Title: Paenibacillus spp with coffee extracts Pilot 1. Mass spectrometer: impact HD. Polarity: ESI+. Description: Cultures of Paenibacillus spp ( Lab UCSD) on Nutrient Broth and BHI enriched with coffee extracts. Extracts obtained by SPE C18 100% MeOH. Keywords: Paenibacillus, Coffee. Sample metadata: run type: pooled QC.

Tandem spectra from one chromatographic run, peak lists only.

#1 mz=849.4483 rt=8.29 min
INTENSE (20-100%): 685.4375 / 686.4407
MODERATE (5-20%): 687.4445 / 825.8232
FAINT (0-5%): 811.5598

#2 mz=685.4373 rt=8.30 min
INTENSE (20-100%): 685.4370

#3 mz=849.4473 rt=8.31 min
INTENSE (20-100%): 685.4366 / 686.4397
MODERATE (5-20%): 687.4429 / 825.8235 / 826.0787
FAINT (0-5%): 811.3122 / 811.5596

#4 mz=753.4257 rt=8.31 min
INTENSE (20-100%): 685.4376 / 686.4413
MODERATE (5-20%): 88.0732 / 687.4414

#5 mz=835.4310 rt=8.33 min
INTENSE (20-100%): 685.4364 / 686.4413
MODERATE (5-20%): 687.4430 / 811.3104

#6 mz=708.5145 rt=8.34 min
INTENSE (20-100%): 439.2004 / 495.2629 / 496.2660 / 551.3278 / 552.3289 / 607.3904 / 608.3955 / 663.4553 / 664.4583
MODERATE (5-20%): 186.9728 / 440.1997 / 497.2670 / 553.3361 / 609.3979 / 665.4614

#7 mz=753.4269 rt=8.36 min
INTENSE (20-100%): 685.4377 / 686.4402
MODERATE (5-20%): 88.0737 / 687.4436

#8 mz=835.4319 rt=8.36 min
INTENSE (20-100%): 685.4379 / 686.4406
MODERATE (5-20%): 687.4481

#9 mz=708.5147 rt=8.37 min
INTENSE (20-100%): 439.1968 / 495.2635 / 496.2658 / 551.3276 / 552.3307 / 607.3917 / 608.3945 / 663.4545 / 664.4595
MODERATE (5-20%): 553.3351 / 609.3974 / 665.4615
FAINT (0-5%): 440.1985 / 497.2771

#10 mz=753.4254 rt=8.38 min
INTENSE (20-100%): 685.4352 / 686.4384
MODERATE (5-20%): 687.4434
FAINT (0-5%): 88.0727

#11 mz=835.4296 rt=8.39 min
INTENSE (20-100%): 685.4365 / 686.4402
MODERATE (5-20%): 687.4448

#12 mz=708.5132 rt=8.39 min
INTENSE (20-100%): 495.2608 / 496.2659 / 551.3249 / 552.3315 / 607.3888 / 608.3915 / 663.4543 / 664.4586
MODERATE (5-20%): 439.1965 / 440.2020 / 497.2692 / 553.3371 / 609.4022
FAINT (0-5%): 383.1362 / 665.4531

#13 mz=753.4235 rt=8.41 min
INTENSE (20-100%): 685.4348 / 686.4391
MODERATE (5-20%): 88.0726 / 687.4398

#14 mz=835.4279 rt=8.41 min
INTENSE (20-100%): 685.4348 / 686.4372
MODERATE (5-20%): 687.4402

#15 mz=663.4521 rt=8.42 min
INTENSE (20-100%): 439.1964 / 495.2612 / 496.2614 / 551.3221 / 552.3289 / 607.3903
MODERATE (5-20%): 383.1325 / 440.2034 / 497.2694 / 608.3874 / 663.4547
FAINT (0-5%): 384.1303

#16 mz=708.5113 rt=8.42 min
INTENSE (20-100%): 495.2609 / 496.2651 / 551.3253 / 552.3251 / 607.3881 / 608.3910 / 663.4512 / 664.4554
MODERATE (5-20%): 439.1968 / 440.2027 / 497.2706 / 553.3303 / 609.3942 / 665.4547

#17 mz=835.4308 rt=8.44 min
INTENSE (20-100%): 685.4364 / 686.4412
MODERATE (5-20%): 687.4430
FAINT (0-5%): 797.0544

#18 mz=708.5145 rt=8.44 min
INTENSE (20-100%): 439.1983 / 495.2612 / 496.2656 / 551.3276 / 552.3316 / 607.3893 / 608.3922 / 663.4503 / 664.4585
MODERATE (5-20%): 497.2689 / 553.3359 / 609.3975
FAINT (0-5%): 186.9727

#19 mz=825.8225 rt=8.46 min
INTENSE (20-100%): 686.4412 / 782.2923 / 782.5422 / 825.8224
MODERATE (5-20%): 493.3210 / 685.4401 / 687.4443 / 767.7767 / 768.0303 / 782.0396 / 782.7871 / 783.0372 / 808.0558 / 811.0568 / 811.3154 / 811.5652 / 811.8069 / 822.5733

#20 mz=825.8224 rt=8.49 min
INTENSE (20-100%): 782.0388 / 782.2902 / 782.5424 / 825.8215
MODERATE (5-20%): 685.4409 / 686.4386 / 767.5294 / 767.7817 / 768.0279 / 768.2713 / 782.7883 / 783.0388 / 807.5604 / 811.0632 / 811.3111 / 811.5591 / 811.8151
FAINT (0-5%): 687.4391

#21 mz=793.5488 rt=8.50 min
INTENSE (20-100%): 782.0391 / 782.2905 / 782.5422 / 793.5511
MODERATE (5-20%): 130.1284 / 268.9831 / 380.2359 / 396.9204 / 435.2760 / 473.9756 / 493.3235 / 551.3271 / 551.7007 / 571.0433 / 607.3944 / 612.4021 / 779.5402 / 791.3320

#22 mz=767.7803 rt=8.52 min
INTENSE (20-100%): 685.4379 / 686.4413 / 767.7789
MODERATE (5-20%): 102.0907 / 687.4441

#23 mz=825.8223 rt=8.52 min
INTENSE (20-100%): 782.2908 / 782.5407 / 825.8209
MODERATE (5-20%): 686.4407 / 767.5316 / 767.7786 / 768.0294 / 782.0461 / 782.7913 / 783.0436 / 783.2979 / 811.0682 / 811.3080 / 811.5613 / 811.8113 / 822.5824
FAINT (0-5%): 807.8109 / 812.0596

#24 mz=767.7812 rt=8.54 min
INTENSE (20-100%): 685.4379 / 686.4421 / 767.7801
MODERATE (5-20%): 102.0907 / 687.4431
FAINT (0-5%): 473.9766

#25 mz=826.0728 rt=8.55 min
INTENSE (20-100%): 782.0386 / 782.2916 / 782.5437 / 826.0740
MODERATE (5-20%): 409.2617 / 554.3687 / 686.4369 / 767.7834 / 782.7900 / 783.0447 / 804.3057 / 807.8074 / 808.0507 / 811.0577 / 811.3159 / 811.5663 / 811.8144
FAINT (0-5%): 685.4366

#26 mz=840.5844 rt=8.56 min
INTENSE (20-100%): 796.8032 / 797.0574 / 825.5781 / 825.8246 / 826.0762 / 836.8282 / 837.0811 / 837.3325 / 840.5837
MODERATE (5-20%): 782.2876 / 793.5478 / 793.7926 / 796.5475 / 797.3093 / 797.5488 / 826.3298 / 826.5745 / 837.5812

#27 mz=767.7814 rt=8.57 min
INTENSE (20-100%): 685.4376 / 686.4430 / 767.7820
MODERATE (5-20%): 102.0915 / 687.4426
FAINT (0-5%): 409.2642 / 438.2852 / 554.3734

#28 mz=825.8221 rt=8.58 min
INTENSE (20-100%): 782.0389 / 782.2911 / 782.5409 / 825.8221
MODERATE (5-20%): 686.4379 / 767.7779 / 782.7904 / 783.0424 / 783.2960 / 811.0634 / 811.3105 / 811.5656 / 811.8063 / 822.5663
FAINT (0-5%): 807.8119 / 808.0627 / 812.0654 / 822.8202

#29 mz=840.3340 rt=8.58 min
INTENSE (20-100%): 796.5511 / 825.8258 / 826.0735 / 836.8278 / 837.0817 / 837.3317 / 840.3339
MODERATE (5-20%): 782.5457 / 793.3014 / 793.5450 / 796.8015 / 797.0519 / 797.3044 / 825.5734 / 826.3206 / 826.5702 / 836.5795 / 837.5822

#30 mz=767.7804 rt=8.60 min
INTENSE (20-100%): 685.4386 / 686.4440 / 767.7805
MODERATE (5-20%): 102.0916 / 687.4432
FAINT (0-5%): 438.2828 / 493.6622 / 583.3876 / 612.4114 / 670.4518

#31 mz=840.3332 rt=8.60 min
INTENSE (20-100%): 825.8226 / 826.0744 / 826.3257 / 836.8289 / 837.0850 / 837.3280 / 840.3340
MODERATE (5-20%): 782.2974 / 782.5416 / 782.7971 / 793.5490 / 796.7982 / 797.0543 / 797.3055 / 825.5752 / 826.5768 / 836.5770 / 837.5803

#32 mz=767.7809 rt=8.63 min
INTENSE (20-100%): 685.4374 / 686.4405 / 767.7792
MODERATE (5-20%): 102.0913 / 687.4471
FAINT (0-5%): 268.9812 / 409.2603 / 435.2842 / 467.3035 / 473.9751 / 493.3250 / 512.6709 / 525.3499 / 554.3690 / 612.4073 / 641.4302 / 699.4857 / 764.9119

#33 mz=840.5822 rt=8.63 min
INTENSE (20-100%): 796.8030 / 797.0529 / 825.5738 / 825.8202 / 826.0757 / 826.3251 / 836.8278 / 837.0786 / 837.3278 / 840.5822
MODERATE (5-20%): 687.4473 / 782.2839 / 793.7979 / 796.5501 / 797.3173 / 797.5527 / 826.5784 / 837.5919

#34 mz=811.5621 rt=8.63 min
INTENSE (20-100%): 767.5341 / 767.7792 / 768.0303 / 768.2810 / 807.8038 / 811.5585
MODERATE (5-20%): 768.5300 / 793.2993 / 793.5435 / 793.8032 / 796.5519 / 796.7966 / 797.0539 / 797.3131 / 797.5515 / 808.0520 / 808.3016 / 808.5584

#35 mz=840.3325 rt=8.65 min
INTENSE (20-100%): 825.8220 / 826.0712 / 826.3195 / 836.8259 / 837.0811 / 837.3312 / 840.3328
MODERATE (5-20%): 686.4462 / 782.5477 / 793.3030 / 796.5464 / 796.7999 / 797.0544 / 797.3001 / 797.5475 / 825.5712 / 836.5699 / 837.5795

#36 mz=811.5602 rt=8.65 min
INTENSE (20-100%): 767.5278 / 767.7758 / 768.0272 / 768.2812 / 793.2955 / 797.0539 / 807.8072 / 808.0567 / 811.5624
MODERATE (5-20%): 768.5307 / 768.7810 / 793.5420 / 796.5463 / 796.7917 / 797.3051 / 797.5530 / 808.3140 / 808.5651

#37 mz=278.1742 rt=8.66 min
INTENSE (20-100%): 91.0149 / 105.0343 / 117.0360 / 155.0566 / 178.0521 / 179.0598 / 191.0613 / 192.0683 / 203.0622 / 204.0721 / 205.0789 / 218.0869 / 233.1125 / 278.1733
MODERATE (5-20%): 115.0187 / 129.0373 / 193.0744 / 234.1163

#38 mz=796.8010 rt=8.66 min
INTENSE (20-100%): 782.0352 / 782.2878 / 782.5424 / 782.7946 / 793.0437 / 793.2961 / 793.5476 / 793.7986 / 794.0465 / 796.8029
MODERATE (5-20%): 612.4121 / 767.7823 / 768.0377 / 783.0444 / 783.3026 / 793.1545 / 794.2986 / 794.5453

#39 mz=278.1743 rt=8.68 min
INTENSE (20-100%): 91.0161 / 105.0341 / 115.0189 / 117.0357 / 129.0377 / 155.0566 / 178.0508 / 179.0588 / 191.0615 / 192.0678 / 203.0625 / 204.0709 / 205.0771 / 218.0875 / 233.1118 / 278.1750
MODERATE (5-20%): 153.0394 / 193.0754

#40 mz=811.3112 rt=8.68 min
INTENSE (20-100%): 767.7752 / 768.0300 / 768.2828 / 796.7939 / 807.8074 / 808.0578 / 811.3120
MODERATE (5-20%): 767.5320 / 768.5319 / 768.7779 / 793.2939 / 793.5471 / 793.8044 / 797.0529 / 797.3033 / 807.5527 / 808.3030 / 808.5587

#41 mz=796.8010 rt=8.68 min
INTENSE (20-100%): 782.0422 / 782.2906 / 782.5409 / 782.7891 / 793.0471 / 793.2961 / 793.5452 / 793.7963 / 794.0488 / 796.8006
MODERATE (5-20%): 409.2555 / 496.3217 / 641.4399 / 767.7754 / 779.3210 / 783.0362 / 793.1521 / 794.3090

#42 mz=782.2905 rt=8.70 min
INTENSE (20-100%): 782.2901
MODERATE (5-20%): 767.5284 / 767.7807 / 768.0311 / 768.2797
FAINT (0-5%): 409.2586 / 438.2838 / 454.9671 / 512.6729 / 525.3466 / 612.4084 / 670.4481 / 699.4756 / 728.5042 / 778.7819 / 779.0282 / 779.5341 / 780.1226

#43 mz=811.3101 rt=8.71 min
INTENSE (20-100%): 767.5281 / 767.7780 / 768.0299 / 768.2828 / 768.5283 / 796.5508 / 797.0490 / 808.0584 / 808.3117 / 808.5632 / 811.3089
MODERATE (5-20%): 782.2963 / 793.0469 / 793.2943 / 793.5411 / 796.8026 / 797.2974 / 807.8081

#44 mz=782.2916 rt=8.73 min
INTENSE (20-100%): 782.2908
MODERATE (5-20%): 767.5245 / 767.7798 / 768.0308
FAINT (0-5%): 380.2377 / 455.2972 / 473.9765 / 496.3249 / 525.3502 / 554.3661 / 612.4084 / 641.4277 / 768.2888 / 768.5344 / 778.7874 / 779.0369 / 779.5281 / 779.7282

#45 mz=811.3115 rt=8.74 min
INTENSE (20-100%): 767.5290 / 767.7773 / 768.0280 / 768.2820 / 768.5298 / 796.7990 / 797.0477 / 807.8051 / 808.0629 / 808.3102 / 811.3109
MODERATE (5-20%): 793.2980 / 793.5485 / 793.8054 / 796.5527 / 797.2892 / 807.5580 / 808.5530

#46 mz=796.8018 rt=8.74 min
INTENSE (20-100%): 782.0385 / 782.2905 / 782.5406 / 782.7903 / 793.0399 / 793.2950 / 793.5466 / 793.7981 / 794.0477 / 796.8018
MODERATE (5-20%): 496.3246 / 583.3896 / 768.0234 / 779.9156 / 783.0385 / 793.1460 / 793.6988 / 794.3009

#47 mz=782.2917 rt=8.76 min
INTENSE (20-100%): 782.2902
MODERATE (5-20%): 767.5252 / 767.7827 / 768.0302
FAINT (0-5%): 409.2584 / 438.2852 / 467.3027 / 583.3970 / 583.8923 / 612.4151 / 670.4556 / 670.9529 / 768.2799 / 768.5319 / 778.7848 / 779.5270 / 779.9235 / 780.1249

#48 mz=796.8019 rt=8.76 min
INTENSE (20-100%): 782.0447 / 782.2917 / 782.5406 / 793.0486 / 793.3005 / 793.5488 / 793.7981 / 794.0499 / 796.8001
MODERATE (5-20%): 435.9497 / 493.6619 / 612.4200 / 767.7778 / 779.0275 / 782.7920 / 783.0478 / 792.9500 / 794.3057

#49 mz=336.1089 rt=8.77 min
INTENSE (20-100%): 104.9564 / 336.1079
MODERATE (5-20%): 90.9389 / 186.9701 / 308.0717
FAINT (0-5%): 175.0116

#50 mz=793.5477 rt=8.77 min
INTENSE (20-100%): 793.5480
MODERATE (5-20%): 175.1091 / 435.2779 / 467.3038 / 512.6708 / 525.3493 / 532.0074 / 590.4070 / 612.4370 / 641.4377 / 641.9376 / 642.4443 / 728.5000 / 781.7500 / 782.0489 / 782.2882 / 782.5427 / 791.7352

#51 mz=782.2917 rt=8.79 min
INTENSE (20-100%): 782.2913
MODERATE (5-20%): 767.5330 / 767.7825 / 768.0367 / 768.2824
FAINT (0-5%): 409.2619 / 435.2759 / 438.2814 / 493.3259 / 496.3253 / 525.3484 / 641.4385 / 670.4536 / 728.5009 / 768.5285 / 779.0388 / 779.5290 / 779.7298

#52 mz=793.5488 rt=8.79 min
INTENSE (20-100%): 782.0403 / 793.5483
MODERATE (5-20%): 415.9284 / 416.2679 / 438.2771 / 467.3055 / 493.3293 / 493.6658 / 512.6610 / 513.0055 / 525.3541 / 532.0164 / 554.3687 / 554.8732 / 583.3840 / 583.8965 / 782.2889 / 782.5378

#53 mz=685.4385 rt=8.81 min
INTENSE (20-100%): 685.4377

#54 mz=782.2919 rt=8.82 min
INTENSE (20-100%): 782.2917
MODERATE (5-20%): 767.7800 / 768.0342
FAINT (0-5%): 409.2595 / 415.9285 / 435.2766 / 473.9757 / 612.4182 / 641.4354 / 670.4576 / 699.4736 / 758.0219 / 767.5242 / 768.2831 / 768.5287 / 779.2921 / 779.9314 / 780.1331

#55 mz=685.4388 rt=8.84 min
INTENSE (20-100%): 685.4375

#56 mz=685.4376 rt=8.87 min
INTENSE (20-100%): 685.4373

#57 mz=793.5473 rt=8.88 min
INTENSE (20-100%): 782.0435 / 793.5466
MODERATE (5-20%): 377.2342 / 411.2551 / 435.2778 / 469.3022 / 473.9784 / 513.0054 / 525.3475 / 532.0192 / 532.3439 / 612.4110 / 641.9348 / 782.2936 / 782.5306 / 782.7874 / 791.3364 / 791.5292

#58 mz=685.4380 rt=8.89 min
INTENSE (20-100%): 685.4370
FAINT (0-5%): 519.2634

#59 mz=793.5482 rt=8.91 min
INTENSE (20-100%): 793.5494
MODERATE (5-20%): 351.2112 / 409.2629 / 435.2741 / 454.9652 / 473.9787 / 512.6765 / 513.3375 / 525.3383 / 554.3680 / 583.3812 / 670.4544 / 782.0395 / 782.2906 / 782.5413 / 791.1274 / 791.3352 / 791.5379

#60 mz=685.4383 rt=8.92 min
INTENSE (20-100%): 685.4381

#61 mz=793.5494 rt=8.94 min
INTENSE (20-100%): 782.2946 / 782.5387 / 793.5480
MODERATE (5-20%): 176.0378 / 380.2372 / 438.2827 / 474.3105 / 496.3257 / 512.6760 / 532.0319 / 551.3673 / 583.3891 / 641.4411 / 757.5111 / 782.0463 / 782.7910 / 791.3366 / 791.5184

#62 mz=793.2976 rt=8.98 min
INTENSE (20-100%): 793.2983
MODERATE (5-20%): 415.9303 / 416.2640 / 438.2787 / 467.3002 / 513.0012 / 570.7137 / 699.9783 / 728.4944 / 782.0400 / 782.2881 / 782.5417 / 782.7860 / 787.0483 / 789.5342 / 791.1324 / 791.3376 / 791.5372

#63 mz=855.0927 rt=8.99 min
INTENSE (20-100%): 808.0629 / 811.0613 / 811.3099 / 811.5616 / 811.8116 / 812.0635 / 837.0850 / 840.0829 / 840.3320 / 840.5796 / 840.8359 / 841.0859 / 851.3353 / 851.5875 / 851.8374 / 852.0895 / 852.3361 / 855.0920

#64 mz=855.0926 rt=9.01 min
INTENSE (20-100%): 796.8015 / 811.0648 / 811.3115 / 811.5643 / 811.8148 / 825.8246 / 836.5812 / 840.0742 / 840.3345 / 840.5807 / 840.8351 / 841.0839 / 851.3406 / 851.5900 / 851.8348 / 852.0851 / 852.3449 / 855.0909

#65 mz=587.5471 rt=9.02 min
INTENSE (20-100%): 519.2550 / 587.5472
MODERATE (5-20%): 186.9736 / 520.2609 / 585.5336
FAINT (0-5%): 104.9544 / 166.9826 / 176.0397

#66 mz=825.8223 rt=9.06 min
INTENSE (20-100%): 782.0375 / 782.2905 / 782.5414 / 782.7920 / 825.8224
MODERATE (5-20%): 783.0415 / 783.2940 / 808.0602 / 811.0582 / 811.3087 / 811.5599 / 811.8187 / 822.3173 / 822.5668
FAINT (0-5%): 793.5435 / 807.8075 / 822.0639 / 823.3582

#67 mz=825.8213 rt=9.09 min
INTENSE (20-100%): 782.0344 / 782.2899 / 782.5439 / 782.7894 / 825.8212
MODERATE (5-20%): 783.0404 / 783.2921 / 811.0549 / 811.3151 / 811.5650 / 822.5759 / 822.8232
FAINT (0-5%): 768.0224 / 793.5426 / 807.8098 / 808.3078 / 811.8123 / 822.3229

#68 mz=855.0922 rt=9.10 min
INTENSE (20-100%): 811.0677 / 811.3069 / 811.5591 / 811.8173 / 826.0715 / 836.8329 / 837.0812 / 837.3339 / 840.0764 / 840.3353 / 840.5847 / 840.8313 / 841.0911 / 851.3383 / 851.5847 / 851.8434 / 852.0848 / 855.0933

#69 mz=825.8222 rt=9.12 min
INTENSE (20-100%): 782.0377 / 782.2898 / 782.5416 / 782.7897 / 825.8224
MODERATE (5-20%): 767.7771 / 783.0412 / 807.8055 / 808.0569 / 811.0681 / 811.3071 / 811.5613 / 822.5749
FAINT (0-5%): 473.9733 / 811.8140 / 812.0629 / 822.3202 / 822.8134

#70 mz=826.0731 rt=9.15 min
INTENSE (20-100%): 782.0381 / 782.2928 / 782.5425 / 782.7907 / 826.0746
MODERATE (5-20%): 767.7834 / 783.0388 / 807.8112 / 808.0610 / 811.0562 / 811.3157 / 811.5554 / 811.8224 / 822.3154 / 822.5729 / 822.8199
FAINT (0-5%): 783.2974 / 793.5453

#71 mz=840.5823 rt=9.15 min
INTENSE (20-100%): 796.5521 / 796.8010 / 797.0529 / 825.8222 / 826.0775 / 826.3266 / 836.8256 / 837.0790 / 837.3313 / 840.5828
MODERATE (5-20%): 782.0421 / 782.2851 / 782.5405 / 793.5500 / 797.3036 / 797.5529 / 825.5715 / 826.5814

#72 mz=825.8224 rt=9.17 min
INTENSE (20-100%): 782.0392 / 782.2927 / 782.5422 / 782.7902 / 825.8210
MODERATE (5-20%): 783.0413 / 783.2855 / 808.3143 / 811.0630 / 811.3085 / 811.5577 / 822.5704
FAINT (0-5%): 793.5435 / 793.9402 / 807.5580 / 807.7996 / 811.8071 / 822.8113

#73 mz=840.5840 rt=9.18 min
INTENSE (20-100%): 796.5497 / 796.8008 / 797.0515 / 825.5718 / 825.8251 / 826.0701 / 826.3263 / 836.8259 / 837.0811 / 837.3311 / 840.5841
MODERATE (5-20%): 782.2949 / 782.7850 / 793.5467 / 797.2982 / 797.5540 / 826.5748 / 837.5814

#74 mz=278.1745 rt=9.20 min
INTENSE (20-100%): 91.0158 / 105.0344 / 117.0357 / 129.0360 / 155.0563 / 178.0527 / 179.0603 / 191.0615 / 192.0665 / 203.0608 / 204.0697 / 205.0776 / 218.0886 / 233.1134 / 278.1745
MODERATE (5-20%): 115.0196 / 193.0744 / 217.0833
